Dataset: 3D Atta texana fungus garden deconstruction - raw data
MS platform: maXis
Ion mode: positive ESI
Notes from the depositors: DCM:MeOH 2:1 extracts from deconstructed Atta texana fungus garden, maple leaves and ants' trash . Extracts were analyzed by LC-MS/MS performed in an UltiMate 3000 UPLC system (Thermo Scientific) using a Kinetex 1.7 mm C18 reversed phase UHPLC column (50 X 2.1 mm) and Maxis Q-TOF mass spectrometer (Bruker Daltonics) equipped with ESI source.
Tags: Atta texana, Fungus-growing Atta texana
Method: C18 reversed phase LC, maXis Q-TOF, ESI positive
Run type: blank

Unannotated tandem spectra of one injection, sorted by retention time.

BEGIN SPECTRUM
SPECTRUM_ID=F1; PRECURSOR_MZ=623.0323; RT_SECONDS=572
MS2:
x=252.948 i=15
x=331.955 i=23
x=393.970 i=22
x=413.979 i=20
x=455.987 i=26
x=475.996 i=23
x=477.990 i=30
x=540.004 i=100
x=558.018 i=31
x=623.034 i=76
END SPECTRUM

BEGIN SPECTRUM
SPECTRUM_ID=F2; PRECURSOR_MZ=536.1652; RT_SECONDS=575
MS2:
x=167.055 i=42
x=225.043 i=10
x=239.095 i=13
x=281.052 i=13
x=299.062 i=100
x=300.062 i=25
x=301.060 i=14
x=344.977 i=21
x=359.028 i=10
x=415.038 i=13
END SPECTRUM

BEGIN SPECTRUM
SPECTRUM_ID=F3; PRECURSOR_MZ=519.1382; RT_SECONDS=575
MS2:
x=149.045 i=8
x=167.055 i=40
x=225.043 i=13
x=239.096 i=12
x=281.050 i=15
x=283.031 i=10
x=299.061 i=100
x=300.062 i=24
x=301.058 i=14
x=344.977 i=22
END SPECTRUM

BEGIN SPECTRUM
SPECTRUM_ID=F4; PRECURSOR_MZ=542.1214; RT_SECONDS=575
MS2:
x=167.054 i=2
x=168.056 i=2
x=227.041 i=1
x=299.062 i=2
x=300.064 i=3
x=301.060 i=6
x=302.062 i=4
x=303.059 i=2
x=418.032 i=1
x=542.123 i=100
END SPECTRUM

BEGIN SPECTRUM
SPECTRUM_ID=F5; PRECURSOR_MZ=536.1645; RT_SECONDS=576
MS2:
x=149.045 i=10
x=167.055 i=38
x=239.095 i=14
x=281.051 i=12
x=299.062 i=100
x=300.063 i=26
x=301.060 i=12
x=344.976 i=21
x=359.028 i=11
x=415.036 i=14
END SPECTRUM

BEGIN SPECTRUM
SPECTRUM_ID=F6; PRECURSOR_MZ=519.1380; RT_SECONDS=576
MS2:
x=149.043 i=12
x=167.055 i=48
x=225.042 i=12
x=239.095 i=10
x=281.051 i=17
x=283.030 i=11
x=299.062 i=100
x=300.061 i=24
x=301.060 i=16
x=344.975 i=29
END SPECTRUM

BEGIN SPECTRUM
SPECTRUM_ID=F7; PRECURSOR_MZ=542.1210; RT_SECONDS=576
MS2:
x=167.059 i=1
x=169.053 i=2
x=240.093 i=1
x=299.062 i=2
x=300.064 i=4
x=301.061 i=4
x=302.058 i=4
x=303.052 i=2
x=346.972 i=2
x=542.120 i=100
END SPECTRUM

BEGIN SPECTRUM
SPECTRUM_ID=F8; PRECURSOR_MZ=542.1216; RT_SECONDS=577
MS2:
x=167.055 i=4
x=168.058 i=2
x=169.052 i=5
x=299.060 i=3
x=300.062 i=6
x=301.061 i=7
x=302.062 i=6
x=303.052 i=3
x=348.973 i=2
x=542.121 i=100
END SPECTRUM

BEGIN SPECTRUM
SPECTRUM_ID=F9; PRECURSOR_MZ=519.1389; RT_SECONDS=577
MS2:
x=149.042 i=14
x=167.056 i=42
x=225.043 i=10
x=239.099 i=20
x=281.051 i=12
x=283.030 i=14
x=299.061 i=100
x=300.062 i=29
x=301.057 i=12
x=344.975 i=23
END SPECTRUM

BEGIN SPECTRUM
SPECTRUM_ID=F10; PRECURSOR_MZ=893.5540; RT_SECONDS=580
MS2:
x=539.240 i=100
x=540.244 i=34
x=541.247 i=7
x=614.248 i=3
x=615.258 i=19
x=616.258 i=6
x=893.550 i=13
END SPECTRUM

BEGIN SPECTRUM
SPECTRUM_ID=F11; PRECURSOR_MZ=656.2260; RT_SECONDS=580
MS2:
x=167.059 i=8
x=185.158 i=5
x=191.185 i=5
x=223.069 i=6
x=237.079 i=100
x=238.079 i=42
x=239.082 i=17
x=311.095 i=6
x=328.342 i=5
x=618.191 i=7
END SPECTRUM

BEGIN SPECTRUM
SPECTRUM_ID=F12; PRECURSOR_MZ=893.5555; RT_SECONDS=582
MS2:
x=539.241 i=100
x=540.245 i=35
x=541.244 i=5
x=615.257 i=18
x=616.261 i=7
x=893.557 i=15
END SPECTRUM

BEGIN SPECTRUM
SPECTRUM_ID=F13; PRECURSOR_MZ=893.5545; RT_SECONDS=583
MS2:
x=539.242 i=100
x=540.246 i=35
x=541.247 i=5
x=614.250 i=3
x=615.261 i=19
x=616.261 i=6
x=893.558 i=14
END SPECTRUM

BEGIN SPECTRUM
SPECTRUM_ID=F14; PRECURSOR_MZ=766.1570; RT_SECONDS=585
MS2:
x=223.063 i=25
x=225.060 i=12
x=299.061 i=22
x=300.063 i=16
x=301.060 i=25
x=355.069 i=24
x=356.069 i=15
x=357.067 i=20
x=358.066 i=13
x=766.155 i=100
END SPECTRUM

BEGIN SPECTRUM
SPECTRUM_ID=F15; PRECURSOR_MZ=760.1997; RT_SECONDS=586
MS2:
x=223.063 i=85
x=225.041 i=44
x=285.009 i=27
x=299.061 i=71
x=300.061 i=26
x=355.068 i=100
x=356.074 i=33
x=357.068 i=28
x=359.025 i=22
x=371.105 i=25
END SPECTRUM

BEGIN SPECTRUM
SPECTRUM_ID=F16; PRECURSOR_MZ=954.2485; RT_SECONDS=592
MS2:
x=167.056 i=84
x=239.094 i=57
x=355.070 i=74
x=541.122 i=53
x=594.939 i=48
x=608.990 i=100
x=609.990 i=51
x=801.126 i=57
x=803.128 i=47
x=819.139 i=49
END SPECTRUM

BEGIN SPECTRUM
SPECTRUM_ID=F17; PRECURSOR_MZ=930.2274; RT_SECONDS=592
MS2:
x=299.062 i=17
x=355.070 i=35
x=356.070 i=26
x=357.068 i=32
x=358.068 i=12
x=359.027 i=15
x=361.025 i=13
x=371.101 i=14
x=373.097 i=13
x=930.226 i=100
END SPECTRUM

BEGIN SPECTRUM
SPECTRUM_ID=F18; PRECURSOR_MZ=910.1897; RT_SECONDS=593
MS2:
x=167.055 i=100
x=239.096 i=43
x=299.061 i=29
x=594.935 i=38
x=595.937 i=24
x=608.986 i=90
x=609.985 i=44
x=610.984 i=25
x=624.983 i=23
x=713.066 i=30
END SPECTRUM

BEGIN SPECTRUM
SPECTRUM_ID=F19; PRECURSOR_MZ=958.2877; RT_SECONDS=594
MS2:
x=167.056 i=78
x=239.094 i=71
x=299.063 i=58
x=355.070 i=100
x=356.069 i=65
x=357.068 i=79
x=359.028 i=63
x=361.027 i=59
x=373.094 i=46
x=543.121 i=54
END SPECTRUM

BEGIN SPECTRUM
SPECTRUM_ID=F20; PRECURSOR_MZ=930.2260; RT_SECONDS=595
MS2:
x=299.063 i=22
x=355.069 i=46
x=356.070 i=32
x=357.068 i=42
x=358.066 i=16
x=359.029 i=18
x=360.030 i=15
x=361.028 i=21
x=431.087 i=16
x=930.224 i=100
END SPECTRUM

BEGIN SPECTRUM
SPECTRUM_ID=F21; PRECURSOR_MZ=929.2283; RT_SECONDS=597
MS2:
x=167.055 i=36
x=223.063 i=22
x=299.061 i=38
x=300.062 i=21
x=355.069 i=50
x=356.070 i=33
x=357.068 i=33
x=359.027 i=32
x=429.093 i=21
x=929.229 i=100
END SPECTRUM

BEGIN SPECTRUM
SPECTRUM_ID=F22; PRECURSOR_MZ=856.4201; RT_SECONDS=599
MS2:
x=372.884 i=100
x=373.880 i=23
x=390.893 i=49
x=391.892 i=22
x=396.920 i=60
x=414.933 i=76
x=415.930 i=20
x=416.927 i=22
x=438.967 i=29
x=456.974 i=37
END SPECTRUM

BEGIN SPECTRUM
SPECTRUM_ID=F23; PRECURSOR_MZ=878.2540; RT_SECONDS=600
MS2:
x=167.054 i=44
x=221.083 i=19
x=239.094 i=100
x=299.063 i=27
x=415.037 i=18
x=477.001 i=19
x=478.959 i=27
x=549.021 i=29
x=637.096 i=23
x=638.101 i=19
END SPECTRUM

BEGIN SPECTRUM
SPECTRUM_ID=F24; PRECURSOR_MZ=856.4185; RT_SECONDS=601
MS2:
x=372.881 i=100
x=390.891 i=58
x=391.890 i=17
x=396.924 i=53
x=397.921 i=19
x=414.931 i=67
x=415.934 i=26
x=432.941 i=17
x=438.973 i=19
x=456.980 i=45
END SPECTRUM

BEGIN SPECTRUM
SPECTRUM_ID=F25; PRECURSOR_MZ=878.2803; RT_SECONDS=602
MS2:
x=167.054 i=100
x=225.041 i=24
x=239.095 i=95
x=299.059 i=35
x=460.948 i=21
x=475.008 i=23
x=478.957 i=35
x=549.017 i=40
x=637.099 i=19
x=638.091 i=21
END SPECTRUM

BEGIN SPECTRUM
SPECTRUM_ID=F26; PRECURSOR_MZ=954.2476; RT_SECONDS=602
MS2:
x=149.045 i=21
x=167.055 i=100
x=221.083 i=23
x=239.095 i=80
x=299.064 i=23
x=475.006 i=20
x=594.933 i=50
x=608.986 i=35
x=683.002 i=39
x=773.069 i=21
END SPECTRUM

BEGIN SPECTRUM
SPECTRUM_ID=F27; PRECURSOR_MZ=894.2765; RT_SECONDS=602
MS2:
x=167.056 i=58
x=225.042 i=38
x=239.094 i=100
x=295.107 i=16
x=355.070 i=26
x=359.028 i=19
x=534.972 i=21
x=535.967 i=22
x=539.239 i=59
x=623.034 i=20
END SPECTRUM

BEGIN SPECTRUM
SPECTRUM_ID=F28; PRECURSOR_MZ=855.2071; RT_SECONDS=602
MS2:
x=167.052 i=16
x=227.042 i=17
x=239.093 i=40
x=355.073 i=25
x=356.069 i=23
x=359.026 i=15
x=360.024 i=16
x=418.995 i=15
x=480.959 i=17
x=855.202 i=100
END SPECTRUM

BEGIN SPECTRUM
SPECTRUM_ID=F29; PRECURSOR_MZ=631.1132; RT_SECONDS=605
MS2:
x=191.065 i=5
x=229.165 i=6
x=305.206 i=5
x=350.218 i=5
x=475.321 i=6
x=631.115 i=100
END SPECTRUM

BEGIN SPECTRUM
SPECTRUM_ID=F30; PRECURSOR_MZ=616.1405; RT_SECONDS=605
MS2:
x=167.054 i=47
x=239.095 i=63
x=240.095 i=46
x=241.092 i=61
x=287.006 i=49
x=301.059 i=68
x=356.070 i=60
x=357.067 i=100
x=358.067 i=78
x=616.139 i=99
END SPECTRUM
